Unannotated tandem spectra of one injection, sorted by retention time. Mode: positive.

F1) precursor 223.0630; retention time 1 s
HIGH:
209.0108
MID:
73.0463 91.0567 207.0326 223.0625
LOW:
67.0539 81.0693 95.0849 191.0010

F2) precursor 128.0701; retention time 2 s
HIGH:
70.0647 82.0646 100.0751 128.0703
MID:
55.0539 57.0443 67.0412 110.0594
LOW:
53.0382 54.0335 55.0175 65.0382 68.0491 71.0487 80.0490 83.0723 86.0595 102.0457

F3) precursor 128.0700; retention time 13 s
HIGH:
70.0646 82.0645 100.0749 128.0701
MID:
55.0538 57.0443 67.0411 80.0488 110.0592
LOW:
53.0382 54.0334 56.0490 65.0381 68.0489 83.0723 84.0802 86.0594 102.0456

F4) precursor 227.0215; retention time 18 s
HIGH:
227.0204
MID:
55.0538 56.9644 57.0693 67.0537 69.0693 79.0537 81.0690 83.0851 97.1007 166.9451 184.9556 192.9792 194.9395 209.0096 210.9895 211.0089 216.9650

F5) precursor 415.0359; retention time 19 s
HIGH:
73.0461 91.0566 344.9755
MID:
313.2036 415.0361
LOW:
326.9674 331.2139

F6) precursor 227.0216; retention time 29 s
HIGH:
227.0202
MID:
55.0538 56.9644 57.0696 67.0537 69.0693 79.0532 81.0692 83.0850 84.9592 107.0844 166.9449 184.9546 192.9806 209.0097 210.9901 211.0094
LOW:
57.0332

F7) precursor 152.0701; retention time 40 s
HIGH:
106.0644 110.0593 124.0751 152.0702
MID:
55.9340 65.0381 68.0490 79.0537 80.0488 82.0646 94.0643 95.0598 96.0438 96.0802 107.0484 108.0438 124.0387 134.0591

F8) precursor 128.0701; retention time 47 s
HIGH:
70.0646 82.0645 100.0750 128.0703
MID:
55.0539 57.0444 67.0412 80.0490 110.0593
LOW:
53.0382 54.0335 56.0492 58.0648 65.0382 68.0491 83.0723 86.0595 102.0457

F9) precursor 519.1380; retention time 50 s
HIGH:
167.0547 299.0602
MID:
73.0464 91.0569 149.0441 239.0940 281.0504 344.9747 359.0272 415.0351
LOW:
223.0625 225.0416 283.0290

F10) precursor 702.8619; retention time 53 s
HIGH:
90.9763 158.9635 226.9507
MID:
362.9249

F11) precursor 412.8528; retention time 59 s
HIGH:
301.1395
MID:
80.9470 171.0042 189.0146
LOW:
301.1003

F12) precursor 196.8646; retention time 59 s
HIGH:
80.9473
MID:
137.0679 138.0519 179.0898 180.0739
LOW:
162.0632

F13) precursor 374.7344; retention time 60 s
HIGH:
80.9472 191.0397
MID:
82.9443
LOW:
138.9057 183.0000 191.0755 198.8617 219.0822

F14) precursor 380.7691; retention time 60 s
HIGH:
80.9473 191.0398
MID:
138.9059 196.8647 207.0137 213.0218 231.0324
LOW:
134.0181 173.0294 195.9953 200.0399 205.0919 206.8938

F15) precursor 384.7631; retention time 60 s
HIGH:
191.0397
MID:
80.9473 82.9443

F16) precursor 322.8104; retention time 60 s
HIGH:
80.9473
MID:
191.0397 207.0135
LOW:
98.0958 138.9059 167.9965 205.0913

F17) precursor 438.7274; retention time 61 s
HIGH:
191.0399
MID:
80.9474 207.0140 213.0218 231.0322 381.0739
LOW:
82.9445 173.0294 200.0403

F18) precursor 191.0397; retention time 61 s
HIGH:
191.0397
MID:
62.9815 173.0292
LOW:
71.9819

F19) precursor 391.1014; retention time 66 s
HIGH:
149.0226
MID:
57.0695 71.0851
LOW:
167.0332

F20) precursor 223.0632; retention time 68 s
HIGH:
61.0392 209.0109
MID:
56.9644 73.0463 91.0567 131.0008 149.0114 207.0325
LOW:
167.0212

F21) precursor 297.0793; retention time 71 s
HIGH:
160.0341
MID:
283.0310
LOW:
81.0696 187.0575 266.9997

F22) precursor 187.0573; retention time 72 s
HIGH:
187.0570
LOW:
55.0540 57.0331 67.0538 81.0693 84.0440 88.0208 91.0537 97.0466 105.0697 117.0691 125.0703 127.0572 128.1065 131.0851 141.0657 144.9578 145.1007

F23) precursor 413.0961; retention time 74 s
HIGH:
221.0324 239.0429 249.0273 267.0379
MID:
203.0225 301.1404
LOW:
80.9473 98.9747

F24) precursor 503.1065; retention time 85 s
HIGH:
73.0463 91.0567 149.0441 167.0546 299.0610 300.0614
MID:
150.0445 168.0552 239.0942 240.0950 281.0492 344.9749 345.9755 360.0291 416.0362
LOW:
283.0280 284.0304 359.0286

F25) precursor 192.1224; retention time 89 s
HIGH:
58.9947 86.9894 88.0388 100.0209 104.9999 146.0264
MID:
128.9999
LOW:
101.0050 128.0159

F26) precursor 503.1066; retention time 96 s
HIGH:
167.0546 299.0609
MID:
73.0463 91.0567 149.0440 239.0941 281.0505 344.9755 359.0280 415.0358
LOW:
283.0297

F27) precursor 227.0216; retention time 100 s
HIGH:
227.0203
MID:
55.0321 55.0538 57.0694 67.0536 69.0692 81.0692 83.0850 95.0489 95.0848 97.1008 107.0846 109.1014 192.9805 209.0109 210.9901 211.0092

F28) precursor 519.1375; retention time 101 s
HIGH:
167.0546 299.0608
MID:
73.0462 91.0567 149.0441 239.0941 281.0508 344.9755 359.0276 415.0362
LOW:
223.0632 225.0421 283.0294

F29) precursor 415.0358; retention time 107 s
HIGH:
73.0461 91.0566 344.9755
MID:
415.0359
LOW:
313.2034 326.9667

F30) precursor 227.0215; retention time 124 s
HIGH:
55.0538 210.9899 227.0203
MID:
56.9644 57.0693 57.9613 67.0537 69.0693 79.0536 81.0696 91.0535 93.0694 95.0854 97.1005 111.0793 166.9451 209.0109 211.0099

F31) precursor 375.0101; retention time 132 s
HIGH:
261.0136
MID:
243.0033 350.0148 368.0254
LOW:
169.0350 218.0078 235.0343 275.0291 325.0196

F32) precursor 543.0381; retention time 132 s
HIGH:
243.0026 261.0133 332.0038 350.0141 375.0094 393.0197
MID:
169.0348 224.9923 307.0085 325.0193 368.0244
LOW:
199.0127 206.9842 322.0191 323.0038 375.9939

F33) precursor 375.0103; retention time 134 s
HIGH:
243.0029 244.0052 261.0135 262.0157 351.0166
MID:
72.0805 169.0351 199.9973 217.0233 224.9923 225.9952 308.0109 326.0209 333.0070 369.0273
LOW:
156.0081 181.9869 350.0140

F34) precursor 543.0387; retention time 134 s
HIGH:
243.0030 261.0136 333.0066 350.0149 351.0172 375.0099 376.0120 393.0208 394.0229
MID:
169.0349 224.9929 244.0056 262.0159 307.0088 308.0110 332.0048 368.0240 369.0267

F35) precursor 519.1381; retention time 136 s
HIGH:
167.0544 299.0607
MID:
73.0461 91.0566 149.0439 225.0422 239.0940 281.0512 283.0296 344.9751 359.0268 415.0364
LOW:
324.0023 351.9961 364.9799 389.9789 390.9821

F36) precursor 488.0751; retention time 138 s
HIGH:
292.0520 334.0374 359.0328 377.0436
MID:
245.0357 310.0627 338.0562 352.0462 356.0687
LOW:
116.9035 227.0258 235.2422 252.0198 270.0302 274.0425 316.0279

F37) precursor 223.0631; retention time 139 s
HIGH:
56.9645
MID:
74.9750 83.9752 156.0074 174.0180 181.9864 199.9973 209.0108 218.0076
LOW:
57.0696 95.0851 128.9964 153.9918 167.9936 206.9823 207.0318 211.0085 215.0076

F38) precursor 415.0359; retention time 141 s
HIGH:
73.0462 91.0566 344.9756
MID:
265.0584 326.9665 415.0363
LOW:
98.9745

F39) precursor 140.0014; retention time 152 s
HIGH:
56.9644
MID:
94.0646 140.0014

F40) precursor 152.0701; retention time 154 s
HIGH:
79.0537 80.0489 106.0644 110.0594 124.0750 152.0702
MID:
55.9341 56.0492 56.9645 82.0645 95.0598 96.0438 96.0802 107.0485 108.0438 109.0515 134.0594 142.0342

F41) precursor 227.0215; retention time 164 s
HIGH:
227.0206
MID:
55.0537 56.9643 57.0695 67.0539 69.0331 69.0694 71.0487 71.0850 79.0538 81.0693 83.0846 84.0801 95.0845 157.0999 209.0102 210.9901 211.0089

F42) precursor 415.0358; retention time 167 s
HIGH:
73.0462 91.0566 344.9754
MID:
313.2038 415.0361
LOW:
326.9656

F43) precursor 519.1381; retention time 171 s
HIGH:
167.0545 299.0607
MID:
73.0461 91.0566 149.0440 239.0939 281.0505 344.9754 359.0273 415.0365
LOW:
223.0627 225.0418 283.0298

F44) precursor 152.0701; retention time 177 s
HIGH:
79.0535 80.0489 96.0801 106.0643 110.0592 124.0748 134.0592 152.0701
MID:
55.0541 55.9339 65.0381 67.0540 82.0644 94.0643 95.0597 96.0438 107.0486 108.0436

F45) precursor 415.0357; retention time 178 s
HIGH:
73.0461 91.0566 344.9756
MID:
326.9666 415.0359
LOW:
313.2044

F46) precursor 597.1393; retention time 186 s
HIGH:
191.0021 209.0127
MID:
192.0099 237.0078 254.0103 310.0240 326.0708 417.0724
LOW:
136.0757 191.0224 194.9964 226.0464 238.0162 255.0191 372.0768 442.8098 472.4622 529.4205

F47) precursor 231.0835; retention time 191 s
HIGH:
231.0832
LOW:
56.9643 69.0692 70.0646 81.0693 83.0851 91.0539 95.0849 98.9741 105.0692 119.0185 119.0843 131.0854 133.1001 143.0865 147.0134 161.0293

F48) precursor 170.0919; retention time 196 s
HIGH:
92.0488 93.0566 100.0750 170.0954
MID:
56.9644 70.0647 82.0645 84.0143 97.9907 116.0009 124.0749 142.0854
LOW:
56.0492 65.0381 96.0802 98.0593 134.0116 142.0972

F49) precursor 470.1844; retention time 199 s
HIGH:
375.1110 470.1841
MID:
228.0214 256.0164 274.0269 357.1004 393.1209
LOW:
89.9178 156.9153 164.9192 176.0654 244.0137 246.0307 262.0259 272.0109 290.0214 339.0925

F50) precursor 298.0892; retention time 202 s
HIGH:
298.0883
MID:
284.0293
LOW:
70.0995 185.0406 193.2136 267.9994 280.1176 283.0276

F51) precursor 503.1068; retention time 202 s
HIGH:
73.0463 91.0567 149.0442 167.0547 299.0611 300.0615 345.9755
MID:
150.0445 168.0560 239.0953 240.0942 281.0525 282.0518 344.9752 359.0277 360.0291 416.0366
LOW:
283.0273

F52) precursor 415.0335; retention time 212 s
HIGH:
73.0462 91.0566 344.9756
MID:
313.2038 415.0351
LOW:
326.9658

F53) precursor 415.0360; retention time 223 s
HIGH:
73.0461 91.0565 344.9751
MID:
415.0356
LOW:
313.2031 326.9666

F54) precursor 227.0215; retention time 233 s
HIGH:
55.0540 79.0536 166.9451 227.0203
MID:
56.9644 57.0695 67.0537 69.0694 81.0694 84.9590 93.0691 95.0851 97.1006 100.0750 184.9560 192.9810 210.9890 211.0096

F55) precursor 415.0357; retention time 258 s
HIGH:
73.0461 91.0566 344.9754
MID:
313.2040 326.9664 415.0352

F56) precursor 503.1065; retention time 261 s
HIGH:
91.0567 149.0439 167.0546 299.0608 300.0616 345.9762
MID:
73.0462 168.0551 239.0942 240.0952 281.0505 282.0517 344.9737 360.0294 416.0381
LOW:
150.0455 284.0317 359.0282

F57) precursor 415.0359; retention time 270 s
HIGH:
73.0461 91.0566 344.9753
MID:
313.2033 415.0358
LOW:
161.0172 326.9655 331.2157

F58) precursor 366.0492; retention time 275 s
HIGH:
208.0277 226.0383
MID:
98.9750 110.9750 126.9700 144.9805 152.0702 162.9911 217.0330 250.0381 278.0332
LOW:
128.9855 190.0181 262.0383 296.0435 306.0283

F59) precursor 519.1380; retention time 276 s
HIGH:
167.0546 299.0609
MID:
73.0462 91.0567 149.0440 239.0942 281.0508 283.0297 344.9759 359.0282
LOW:
225.0420 415.0356

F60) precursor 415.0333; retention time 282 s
HIGH:
73.0461 91.0565 344.9750
MID:
313.2038 326.9658 415.0352
LOW:
331.2146

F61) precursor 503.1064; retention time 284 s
HIGH:
73.0462 91.0567 149.0441 167.0547 299.0608 300.0615
MID:
150.0444 168.0548 239.0944 240.0949 281.0508 282.0529 283.0298 344.9760 345.9760 359.0283 360.0292 416.0365

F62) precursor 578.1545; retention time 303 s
HIGH:
210.0494
MID:
391.0931 578.1529

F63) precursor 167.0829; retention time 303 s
HIGH:
121.0835
MID:
104.0569 120.0801
LOW:
103.0536

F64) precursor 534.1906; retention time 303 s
HIGH:
240.0536 369.1112
MID:
196.0639 222.0431 254.0691 387.1216
LOW:
178.0533 351.1003

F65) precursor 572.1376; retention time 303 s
HIGH:
481.0824 572.1369
MID:
333.0076 351.0179 353.0328 425.0688
LOW:
242.9950 278.0015 296.0112 307.0272 317.9951 335.0222 404.0442 422.0543 443.0805 480.0725 483.0760 499.0926

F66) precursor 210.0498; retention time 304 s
HIGH:
210.0493
MID:
194.0958
LOW:
56.9645 133.0882 164.1055 165.0708 167.1029 182.0943

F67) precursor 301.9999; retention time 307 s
HIGH:
208.0275 226.0379 287.9839
MID:
97.9910
LOW:
116.0015 134.0122 190.0177 206.0115 224.0221 269.9749

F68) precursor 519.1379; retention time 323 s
HIGH:
167.0546 299.0609
MID:
73.0462 91.0566 149.0441 239.0939 281.0505 283.0294 344.9762 359.0271 415.0367
LOW:
223.0631 225.0422

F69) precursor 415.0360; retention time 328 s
HIGH:
73.0462 91.0567 344.9756
MID:
313.2040 415.0356
LOW:
326.9667

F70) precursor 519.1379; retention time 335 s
HIGH:
167.0546 299.0609
MID:
73.0463 91.0567 149.0441 281.0509 344.9757 359.0273 415.0359
LOW:
223.0627 225.0420 239.0943 283.0301

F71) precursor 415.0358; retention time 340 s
HIGH:
73.0461 91.0566 344.9753
MID:
313.2036 415.0357
LOW:
326.9655 331.2153

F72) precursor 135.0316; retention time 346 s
HIGH:
56.9644 84.9591
MID:
102.9696

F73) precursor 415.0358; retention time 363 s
HIGH:
73.0461 91.0566 344.9754
MID:
331.2146 415.0353
LOW:
313.2031 326.9672

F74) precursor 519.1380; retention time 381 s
HIGH:
167.0546 299.0608
MID:
73.0462 91.0566 149.0440 239.0942 281.0509 344.9757 415.0364
LOW:
223.0626 225.0422 283.0292 359.0273

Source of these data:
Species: Homo sapiens
Instrument: Orbitrap Fusion Lumos
Preparation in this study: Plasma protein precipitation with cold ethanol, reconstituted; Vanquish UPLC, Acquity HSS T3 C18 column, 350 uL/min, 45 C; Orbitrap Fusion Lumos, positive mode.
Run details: extract: cold ethanol protein precipitation; method: C18 HSS T3, positive mode; material: plasma (NIST SRM 1950)
Project: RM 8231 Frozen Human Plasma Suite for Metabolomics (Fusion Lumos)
